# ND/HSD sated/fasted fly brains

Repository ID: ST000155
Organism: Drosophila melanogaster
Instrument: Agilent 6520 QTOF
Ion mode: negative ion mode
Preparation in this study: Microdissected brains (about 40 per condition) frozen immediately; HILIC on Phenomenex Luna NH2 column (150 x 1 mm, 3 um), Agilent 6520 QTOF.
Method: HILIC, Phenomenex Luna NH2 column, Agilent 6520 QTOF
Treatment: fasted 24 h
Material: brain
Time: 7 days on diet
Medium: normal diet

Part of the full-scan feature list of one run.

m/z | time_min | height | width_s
502.293 | 3.46 | 1.0e3 | 6
499.417 | 3.46 | 7.3e2 | 13
818.575 | 3.46 | 7.3e2 | 21
150.934 | 3.46 | 6.6e2 | 14
392.111 | 3.48 | 1.7e3 | 30
786.562 | 3.48 | 1.4e3 | 14
798.524 | 3.48 | 1.3e3 | 13
186.974 | 3.48 | 9.9e2 | 16
261.058 | 3.48 | 8.0e2 | 9
538.254 | 3.48 | 7.1e2 | 13
844.588 | 3.48 | 6.4e2 | 39
282.256 | 3.49 | 1.1e3 | 8
784.546 | 3.49 | 9.3e2 | 12
227.198 | 3.49 | 8.9e2 | 6
560.298 | 3.49 | 8.0e2 | 7
800.546 | 3.51 | 1.6e3 | 9
516.250 | 3.51 | 1.1e3 | 14
156.949 | 3.51 | 9.1e2 | 10
703.544 | 3.51 | 8.0e2 | 28
599.528 | 3.51 | 7.6e2 | 28
256.233 | 3.51 | 6.8e2 | 14
666.058 | 3.53 | 2.0e3 | 12
774.531 | 3.53 | 8.2e2 | 11
600.519 | 3.53 | 7.3e2 | 27
394.110 | 3.53 | 6.7e2 | 27
536.250 | 3.54 | 1.2e3 | 6
471.382 | 3.54 | 8.7e2 | 5
514.233 | 3.56 | 1.1e3 | 15
552.227 | 3.56 | 9.6e2 | 15
578.254 | 3.56 | 8.8e2 | 15
194.080 | 3.56 | 8.6e2 | 43
658.505 | 3.56 | 8.4e2 | 8
957.588 | 3.56 | 7.0e2 | 10
816.571 | 3.56 | 6.7e2 | 44
534.238 | 3.58 | 1.5e3 | 11
196.038 | 3.58 | 1.3e3 | 14
955.575 | 3.58 | 8.4e2 | 11
576.244 | 3.58 | 8.0e2 | 9
558.270 | 3.58 | 6.5e2 | 13
247.044 | 3.59 | 1.3e3 | 8
953.565 | 3.59 | 7.9e2 | 8
627.553 | 3.59 | 7.3e2 | 23
277.216 | 3.61 | 1.1e3 | 12
770.557 | 3.61 | 9.6e2 | 10
746.551 | 3.61 | 6.7e2 | 7
754.573 | 3.63 | 8.7e2 | 30
536.245 | 3.63 | 8.6e2 | 8
929.559 | 3.63 | 7.0e2 | 9
464.281 | 3.64 | 1.1e3 | 15
292.889 | 3.64 | 1.0e3 | 19
550.214 | 3.64 | 7.7e2 | 17
733.587 | 3.66 | 7.8e2 | 19
496.243 | 3.66 | 7.5e2 | 10
489.276 | 3.66 | 6.5e2 | 13
454.285 | 3.69 | 1.5e3 | 15
545.467 | 3.69 | 1.4e3 | 17
654.303 | 3.69 | 8.1e2 | 22
732.587 | 3.71 | 1.9e3 | 18
472.245 | 3.73 | 1.8e3 | 15
497.315 | 3.73 | 1.5e3 | 17
820.399 | 3.73 | 8.3e2 | 11
473.279 | 3.74 | 2.0e3 | 14
704.557 | 3.74 | 1.8e3 | 20
615.374 | 3.74 | 1.1e3 | 14
541.343 | 3.74 | 1.0e3 | 10
585.365 | 3.74 | 7.1e2 | 13
256.233 | 3.74 | 6.4e2 | 12
176.982 | 3.76 | 1.1e3 | 137
615.380 | 3.76 | 1.1e3 | 16
176.928 | 3.76 | 6.9e2 | 9
352.852 | 3.76 | 6.6e2 | 53
571.351 | 3.78 | 1.9e3 | 18
173.957 | 3.78 | 1.8e3 | 130
217.030 | 3.78 | 1.1e3 | 37
438.265 | 3.78 | 6.8e2 | 9
653.300 | 3.79 | 1.9e3 | 17
208.072 | 3.79 | 1.2e3 | 8
227.201 | 3.79 | 8.1e2 | 30
479.480 | 3.81 | 1.6e3 | 16
480.482 | 3.81 | 9.5e2 | 12
212.072 | 3.81 | 7.2e2 | 7
424.244 | 3.83 | 1.7e3 | 16
729.353 | 3.83 | 9.1e2 | 17
233.044 | 3.83 | 8.7e2 | 38
528.330 | 3.83 | 8.6e2 | 20
569.262 | 3.83 | 7.0e2 | 14
639.269 | 3.84 | 1.5e3 | 17
120.037 | 3.84 | 1.1e3 | 85
659.400 | 3.84 | 9.2e2 | 16
794.008 | 3.84 | 7.0e2 | 25
843.432 | 3.84 | 6.8e2 | 13
210.916 | 3.86 | 1.3e3 | 66
208.070 | 3.86 | 1.3e3 | 13
475.355 | 3.86 | 9.3e2 | 14
657.494 | 3.86 | 8.7e2 | 15
194.938 | 3.88 | 1.5e3 | 97
193.054 | 3.88 | 1.3e3 | 88
477.463 | 3.88 | 1.1e3 | 16
192.902 | 3.88 | 9.1e2 | 29
152.931 | 3.88 | 8.1e2 | 17
842.427 | 3.89 | 1.2e3 | 16
449.434 | 3.89 | 1.1e3 | 20
958.971 | 3.89 | 9.7e2 | 29
1042.038 | 3.89 | 8.6e2 | 31
121.030 | 3.89 | 7.6e2 | 32
971.568 | 3.89 | 7.5e2 | 11
150.934 | 3.89 | 7.4e2 | 19
422.405 | 3.89 | 7.0e2 | 7
601.363 | 3.91 | 1.7e3 | 17
242.076 | 3.91 | 1.3e3 | 17
737.222 | 3.91 | 8.7e2 | 17
474.354 | 3.91 | 7.0e2 | 7
481.303 | 3.93 | 8.4e2 | 11
421.402 | 3.94 | 1.7e3 | 11
493.460 | 3.94 | 8.4e2 | 12
481.160 | 3.94 | 7.0e2 | 17
479.471 | 3.96 | 9.6e2 | 7
261.061 | 3.96 | 6.4e2 | 12
437.435 | 3.98 | 1.9e3 | 15
409.235 | 3.98 | 1.3e3 | 10
379.236 | 3.98 | 7.6e2 | 10
413.240 | 3.98 | 6.8e2 | 14
776.551 | 3.98 | 6.6e2 | 18
464.269 | 3.99 | 1.6e3 | 20
438.434 | 3.99 | 1.0e3 | 6
721.502 | 3.99 | 1.0e3 | 7
242.078 | 4.01 | 1.2e3 | 16
645.390 | 4.01 | 7.7e2 | 25
422.409 | 4.01 | 7.1e2 | 6
156.945 | 4.03 | 1.1e3 | 20
411.383 | 4.04 | 1.9e3 | 17
456.271 | 4.04 | 1.2e3 | 19
335.219 | 4.04 | 1.1e3 | 11
285.044 | 4.04 | 1.0e3 | 29
587.345 | 4.06 | 1.2e3 | 18
530.307 | 4.06 | 7.5e2 | 25
421.405 | 4.08 | 1.9e3 | 17
573.334 | 4.08 | 1.4e3 | 13
721.498 | 4.08 | 1.3e3 | 16
412.245 | 4.09 | 1.6e3 | 22
543.320 | 4.09 | 1.5e3 | 23
369.215 | 4.09 | 1.1e3 | 23
410.402 | 4.09 | 8.8e2 | 11
631.378 | 4.09 | 7.0e2 | 16
545.117 | 4.09 | 6.4e2 | 6
465.428 | 4.11 | 1.6e3 | 16
617.360 | 4.11 | 1.0e3 | 16
368.976 | 4.11 | 8.9e2 | 5
156.948 | 4.11 | 8.6e2 | 24
89.024 | 4.11 | 8.4e2 | 31
327.261 | 4.11 | 8.1e2 | 6
523.173 | 4.11 | 6.5e2 | 11
718.492 | 4.13 | 1.0e3 | 8
480.303 | 4.13 | 8.3e2 | 13
281.259 | 4.13 | 6.9e2 | 11
717.501 | 4.14 | 1.9e3 | 14
419.389 | 4.14 | 9.2e2 | 17
818.576 | 4.14 | 7.0e2 | 22
689.545 | 4.16 | 9.8e2 | 15
720.489 | 4.18 | 1.7e3 | 24
807.993 | 4.18 | 7.9e2 | 91
281.162 | 4.19 | 1.4e3 | 16
382.238 | 4.21 | 8.9e2 | 12
292.891 | 4.21 | 8.1e2 | 15
661.524 | 4.21 | 6.4e2 | 31
437.405 | 4.23 | 1.4e3 | 11
384.353 | 4.23 | 8.1e2 | 18
439.382 | 4.24 | 7.8e2 | 17
179.055 | 4.24 | 7.0e2 | 22
517.090 | 4.26 | 1.2e3 | 14
513.162 | 4.26 | 1.1e3 | 18
115.076 | 4.26 | 9.1e2 | 89
463.345 | 4.29 | 1.4e3 | 18
500.147 | 4.29 | 1.1e3 | 14
285.044 | 4.29 | 7.7e2 | 7
403.333 | 4.31 | 9.5e2 | 13
411.366 | 4.31 | 6.8e2 | 6
341.328 | 4.33 | 9.5e2 | 9
436.234 | 4.33 | 6.9e2 | 7
391.213 | 4.33 | 6.6e2 | 19
816.567 | 4.33 | 6.5e2 | 23
442.248 | 4.34 | 7.0e2 | 7
736.492 | 4.34 | 6.5e2 | 13
343.192 | 4.34 | 6.5e2 | 11
306.204 | 4.36 | 1.0e3 | 8
425.363 | 4.36 | 8.0e2 | 13
319.228 | 4.36 | 6.6e2 | 14
307.189 | 4.38 | 1.6e3 | 6
155.946 | 4.38 | 1.4e3 | 43
292.888 | 4.38 | 1.1e3 | 15
409.376 | 4.38 | 1.1e3 | 12
192.902 | 4.38 | 9.2e2 | 30
177.041 | 4.39 | 6.9e2 | 9
186.971 | 4.41 | 9.4e2 | 14
261.057 | 4.41 | 6.4e2 | 13
156.947 | 4.43 | 9.6e2 | 64
555.149 | 4.43 | 8.9e2 | 5
396.388 | 4.43 | 8.4e2 | 11
241.071 | 4.43 | 8.1e2 | 11
354.345 | 4.44 | 1.8e3 | 19
